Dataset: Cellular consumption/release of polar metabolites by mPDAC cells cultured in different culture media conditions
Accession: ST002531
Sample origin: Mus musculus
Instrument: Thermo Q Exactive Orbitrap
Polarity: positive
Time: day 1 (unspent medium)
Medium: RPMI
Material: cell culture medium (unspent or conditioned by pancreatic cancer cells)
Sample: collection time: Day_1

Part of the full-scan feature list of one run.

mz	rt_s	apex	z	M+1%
239.107	417	2.7e5	-	-
216.135	417	2.5e5	-	-
638.181	417	1.8e5	-	-
262.144	417	1.4e5	-	-
212.128	417	1.1e5	-	-
394.353	417	9.9e4	-	-
234.015	417	9.5e4	-	-
424.001	417	8.9e4	-	-
151.087	417	7.6e4	-	-
150.078	419	4.8e5	-	-
249.062	419	2.1e5	-	-
246.124	419	1.8e5	-	-
206.095	419	1.5e5	-	-
159.548	419	1.5e5	-	-
198.088	419	1.4e5	-	-
523.458	419	1.1e5	-	-
680.480	419	1.1e5	-	-
616.177	419	1.1e5	-	-
392.289	419	8.6e4	-	-
149.024	419	8.0e4	-	-
128.082	419	7.3e4	-	-
246.207	419	5.5e4	-	-
146.060	420	6.6e5	1	11
662.514	420	9.2e4	-	-
192.160	420	9.1e4	-	-
100.076	420	7.3e4	-	-
144.081	421	4.4e5	-	-
290.270	421	1.6e5	-	-
210.088	421	9.5e4	-	-
170.118	421	9.4e4	-	-
188.479	421	6.0e4	-	-
82.048	421	5.4e4	-	-
220.134	422	9.9e4	-	-
174.149	422	7.8e4	-	-
352.322	422	6.1e4	-	-
231.124	422	5.8e4	-	-
114.532	422	4.3e4	-	-
147.077	423	2.0e5	-	-
188.062	423	8.7e4	-	-
160.076	423	8.4e4	-	-
648.463	423	6.3e4	-	-
134.109	423	4.8e4	-	-
234.186	423	4.4e4	-	-
182.118	423	4.3e4	-	-
211.145	423	4.3e4	-	-
113.108	425	9.3e4	-	-
246.098	425	6.3e4	-	-
163.076	425	5.5e4	-	-
469.437	425	5.1e4	-	-
171.942	425	4.9e4	-	-
118.123	426	2.7e5	-	-
155.155	426	2.0e5	-	-
166.054	426	1.7e5	-	-
408.369	426	6.4e4	-	-
227.140	426	6.4e4	-	-
365.207	426	5.2e4	-	-
138.055	427	9.6e4	-	-
170.129	427	9.2e4	-	-
294.207	427	5.5e4	-	-
142.117	427	5.2e4	-	-
105.068	427	4.9e4	-	-
424.365	427	4.3e4	-	-
279.160	428	8.8e4	-	-
174.014	428	8.6e4	-	-
172.080	428	5.9e4	-	-
364.343	428	5.1e4	-	-
133.073	428	4.0e4	-	-
152.094	429	8.6e4	-	-
167.082	429	5.5e4	-	-
451.953	429	4.9e4	-	-
205.084	431	4.3e5	-	-
189.124	431	9.7e4	-	-
91.113	431	6.6e4	-	-
189.149	431	6.4e4	-	-
388.343	431	5.7e4	-	-
281.135	431	5.1e4	-	-
169.081	431	4.9e4	-	-
186.113	431	4.4e4	-	-
176.094	432	4.4e5	-	-
302.122	432	2.2e5	-	-
141.066	432	9.0e4	-	-
280.119	432	9.0e4	-	-
323.161	432	7.1e4	-	-
264.110	432	7.1e4	-	-
230.125	432	6.1e4	-	-
212.081	432	5.4e4	-	-
330.056	432	4.0e4	-	-
236.129	432	4.0e4	-	-
244.119	433	4.3e5	1	12
226.181	433	1.3e5	-	-
134.064	433	9.1e4	-	-
152.032	433	8.1e4	-	-
132.098	433	7.9e4	-	-
212.113	433	7.2e4	-	-
334.191	433	6.7e4	-	-
261.156	433	6.7e4	-	-
190.083	433	4.8e4	-	-
384.113	433	4.2e4	-	-
171.077	434	5.4e5	-	-
216.124	434	4.2e5	-	-
244.093	434	1.9e5	-	-
102.128	434	1.5e5	-	-
194.103	434	9.3e4	-	-
70.034	434	8.8e4	-	-
112.051	434	5.8e4	-	-
195.996	434	5.3e4	-	-
341.049	434	4.7e4	-	-
521.877	434	4.3e4	-	-
253.124	434	4.2e4	-	-
186.124	434	4.2e4	-	-
168.077	435	3.9e5	-	-
193.059	435	8.2e4	-	-
170.082	435	4.5e4	-	-
179.031	435	4.2e4	-	-
104.107	435	4.0e4	-	-
234.134	437	1.6e5	-	-
280.153	437	1.5e5	-	-
200.103	437	7.2e4	-	-
84.045	437	4.9e4	-	-
350.414	437	4.2e4	-	-
349.140	438	1.4e5	-	-
229.155	438	1.2e5	-	-
188.129	438	8.8e4	-	-
114.092	438	7.1e4	-	-
388.255	438	4.5e4	-	-
137.071	438	4.3e4	-	-
296.157	439	4.6e5	-	-
164.094	439	3.7e5	-	-
229.123	439	2.1e5	-	-
116.072	439	1.7e5	-	-
264.167	439	1.5e5	-	-
191.094	439	9.1e4	-	-
300.202	439	5.8e4	-	-
243.074	439	5.4e4	-	-
177.124	439	4.8e4	-	-
401.888	439	4.6e4	-	-
129.076	440	4.4e5	-	-
146.083	440	1.4e5	-	-
267.167	440	1.1e5	-	-
174.097	440	8.9e4	-	-
166.094	440	8.0e4	-	-
317.208	440	7.2e4	-	-
193.095	440	4.8e4	-	-
335.075	440	4.7e4	-	-
204.135	440	4.2e4	-	-
161.066	441	1.2e5	-	-
289.161	441	6.7e4	-	-
219.077	441	5.0e4	-	-
189.087	443	4.6e5	-	-
218.093	443	3.3e5	-	-
211.069	443	2.2e5	-	-
167.112	443	1.1e5	-	-
269.071	443	1.0e5	-	-
161.097	443	9.6e4	-	-
167.101	443	9.2e4	-	-
165.090	443	7.3e4	-	-
405.200	443	6.7e4	-	-
167.013	443	6.3e4	-	-
179.126	443	6.2e4	-	-
186.161	443	6.0e4	-	-
444.896	443	5.9e4	-	-
456.208	443	4.2e4	-	-
261.122	444	3.7e5	-	-
209.114	444	1.6e5	-	-
268.151	444	1.0e5	-	-
223.150	444	9.4e4	-	-
212.105	444	9.0e4	-	-
208.040	444	4.7e4	-	-
155.082	444	4.1e4	-	-
128.954	445	3.8e5	-	-
138.095	445	1.9e5	-	-
301.172	445	8.1e4	-	-
147.081	445	6.2e4	-	-
648.463	445	5.7e4	-	-
175.108	445	5.3e4	-	-
103.956	445	4.9e4	-	-
171.105	445	4.8e4	-	-
181.015	445	4.6e4	-	-
161.074	446	2.2e5	-	-
326.124	446	1.1e5	-	-
302.276	446	8.7e4	-	-
172.061	446	4.9e4	-	-
318.301	446	4.2e4	-	-
250.178	446	4.1e4	-	-
136.043	447	2.6e5	-	-
152.102	447	2.4e5	-	-
316.191	447	8.8e4	-	-
228.098	447	7.4e4	-	-
234.088	447	4.8e4	-	-
600.850	447	4.3e4	-	-
179.056	449	1.4e5	-	-
134.091	449	6.7e4	-	-
144.928	449	5.9e4	-	-
140.048	449	5.7e4	-	-
260.137	449	5.5e4	-	-
180.077	449	5.0e4	-	-
156.071	449	4.4e4	-	-
184.072	450	5.0e5	1	11
162.097	450	1.0e5	-	-
302.148	450	8.3e4	-	-
187.108	450	6.1e4	-	-
183.113	450	5.7e4	-	-
396.917	450	4.6e4	-	-
234.918	450	4.5e4	-	-
86.060	451	3.0e5	-	-
145.986	451	5.5e4	-	-
104.074	452	9.6e4	-	-
181.100	452	7.1e4	-	-
243.080	453	2.6e5	-	-
283.073	453	2.2e5	-	-
225.124	453	7.3e4	-	-
138.092	453	5.7e4	-	-
278.212	453	4.9e4	-	-
138.067	453	4.4e4	-	-
262.150	455	8.1e4	-	-
90.055	455	5.5e4	-	-
125.108	455	5.1e4	-	-
228.233	455	4.7e4	-	-
681.483	455	4.3e4	-	-
118.081	456	4.8e5	-	-
264.156	456	4.7e5	-	-
129.102	456	1.4e5	-	-
236.145	456	1.2e5	-	-
137.083	456	1.1e5	-	-
267.163	456	6.8e4	-	-
89.079	456	6.1e4	-	-
268.015	456	4.5e4	-	-
247.149	457	1.1e5	-	-
346.195	457	1.1e5	-	-
286.153	457	6.6e4	-	-
399.892	457	5.7e4	-	-
118.101	458	1.8e5	-	-
265.102	458	1.7e5	-	-
378.170	458	1.6e5	-	-
243.120	458	1.3e5	-	-
212.087	458	1.2e5	-	-
177.116	458	1.1e5	-	-
182.132	458	9.8e4	-	-
217.119	458	8.5e4	-	-
254.116	458	8.5e4	-	-
170.093	459	3.9e5	-	-
212.085	459	2.3e5	-	-
195.135	459	1.7e5	-	-
159.546	459	1.4e5	-	-
411.286	459	1.2e5	-	-
662.501	459	9.7e4	-	-
469.811	459	9.5e4	-	-
456.425	459	7.9e4	-	-
180.045	459	6.8e4	-	-
119.084	461	5.6e5	-	-
315.159	461	1.6e5	-	-
213.094	461	1.4e5	-	-
360.199	461	1.2e5	-	-
96.081	461	9.5e4	-	-
278.054	461	8.2e4	-	-
111.056	461	8.1e4	-	-
215.103	461	7.7e4	-	-
98.072	461	7.4e4	-	-
356.219	462	5.7e5	1	22
76.094	462	2.7e5	-	-
212.106	462	2.2e5	-	-
200.165	462	1.5e5	-	-
553.899	462	1.4e5	-	-
202.043	462	1.3e5	-	-
216.326	462	1.0e5	-	-
865.330	462	9.9e4	-	-
287.221	462	9.4e4	-	-
115.985	462	8.9e4	-	-
384.584	462	8.5e4	-	-
250.887	462	7.8e4	-	-
71.804	462	7.0e4	-	-
143.322	462	6.5e4	-	-
106.000	462	6.4e4	-	-
103.912	462	5.5e4	-	-
74.540	462	5.5e4	-	-
118.092	463	4.5e5	-	-
455.421	463	2.5e5	-	-
122.100	463	1.6e5	-	-
159.484	463	1.3e5	-	-
118.121	463	1.3e5	-	-
294.448	463	1.2e5	-	-
335.072	463	1.0e5	-	-
541.361	463	7.9e4	-	-
256.175	463	7.6e4	-	-
88.795	463	7.3e4	-	-
150.226	463	6.7e4	-	-
176.483	463	6.4e4	-	-
158.154	464	4.5e5	-	-
214.108	464	4.2e5	-	-
250.115	464	2.9e5	-	-
118.095	464	2.5e5	-	-
424.081	464	2.3e5	-	-
638.170	464	2.0e5	-	-
148.118	464	1.6e5	-	-
120.093	464	1.3e5	-	-
173.117	464	1.1e5	-	-
356.101	464	1.1e5	-	-
70.064	464	1.0e5	-	-
131.163	464	9.5e4	-	-
224.308	464	9.0e4	-	-
125.920	464	7.8e4	-	-
213.143	464	7.6e4	-	-
355.093	464	7.6e4	-	-
162.562	464	7.6e4	-	-
89.071	464	6.9e4	-	-
109.809	464	6.5e4	-	-
179.950	464	6.1e4	-	-
74.213	464	5.7e4	-	-
74.232	464	5.7e4	-	-
72.399	464	5.5e4	-	-
159.543	465	2.4e5	-	-
300.244	465	1.8e5	-	-
162.051	465	1.6e5	-	-
204.107	465	1.4e5	-	-
100.112	465	1.4e5	-	-
164.130	465	1.4e5	-	-
424.008	465	1.3e5	-	-
188.481	465	9.2e4	-	-
198.124	465	8.3e4	-	-
142.087	465	8.0e4	-	-
395.817	465	7.4e4	-	-
225.124	465	7.4e4	-	-
74.060	465	6.5e4	-	-
172.110	465	6.4e4	-	-
109.254	465	6.4e4	-	-
74.852	465	6.3e4	-	-
105.068	465	5.0e4	-	-
278.167	467	2.1e5	-	-
196.064	467	2.0e5	-	-
267.146	467	1.4e5	-	-
304.120	467	1.3e5	-	-
163.108	467	1.3e5	-	-
174.088	467	1.2e5	-	-
262.144	467	9.7e4	-	-
303.124	467	8.0e4	-	-
98.831	467	7.6e4	-	-
233.122	467	6.7e4	-	-
199.170	467	6.2e4	-	-
271.412	467	6.2e4	-	-
129.529	467	6.0e4	-	-
98.812	467	6.0e4	-	-
203.103	467	5.3e4	-	-
382.098	468	2.0e5	-	-
134.082	468	1.8e5	-	-
301.110	468	1.5e5	-	-
322.088	468	1.4e5	-	-
100.076	468	6.3e4	-	-
152.102	469	2.9e5	-	-
221.093	469	1.5e5	-	-
164.067	469	1.1e5	-	-
175.072	470	3.2e5	-	-
128.071	470	1.8e5	-	-
132.067	471	2.5e5	-	-
216.123	471	2.2e5	-	-
168.123	471	7.9e4	-	-
134.091	471	6.9e4	-	-
257.125	473	1.6e5	-	-
227.133	473	1.1e5	-	-
184.109	473	9.0e4	-	-
399.891	473	8.8e4	-	-
226.149	474	3.5e5	-	-
267.159	474	1.5e5	-	-
224.129	474	8.7e4	-	-
199.108	475	1.0e5	-	-
182.112	476	4.7e5	-	-
245.125	476	3.2e5	-	-
250.891	476	1.8e5	-	-
129.066	476	1.7e5	-	-
341.046	476	1.5e5	-	-
98.824	476	8.3e4	-	-
159.545	477	5.0e5	-	-
122.094	477	3.8e5	-	-
160.035	477	3.2e5	-	-
195.088	477	1.9e5	-	-
201.087	477	1.8e5	-	-
419.285	477	1.8e5	-	-
119.328	477	1.7e5	-	-
139.018	477	1.7e5	-	-
469.807	477	1.5e5	-	-
115.618	477	1.3e5	-	-
400.888	479	2.9e5	-	-
165.105	479	2.6e5	-	-
341.021	479	2.0e5	-	-
159.605	479	2.0e5	-	-
221.040	479	1.9e5	-	-
73.075	479	1.8e5	-	-
197.556	479	1.7e5	-	-
264.962	479	1.6e5	-	-
165.625	479	1.6e5	-	-
395.814	479	1.6e5	-	-
107.608	479	1.5e5	-	-
541.364	479	1.5e5	-	-
85.186	479	1.4e5	-	-
152.945	479	1.4e5	-	-
85.261	479	1.3e5	-	-
438.380	479	1.3e5	-	-
70.637	479	1.1e5	-	-
74.223	479	1.1e5	-	-
148.097	480	4.1e5	-	-
215.100	480	2.9e5	-	-
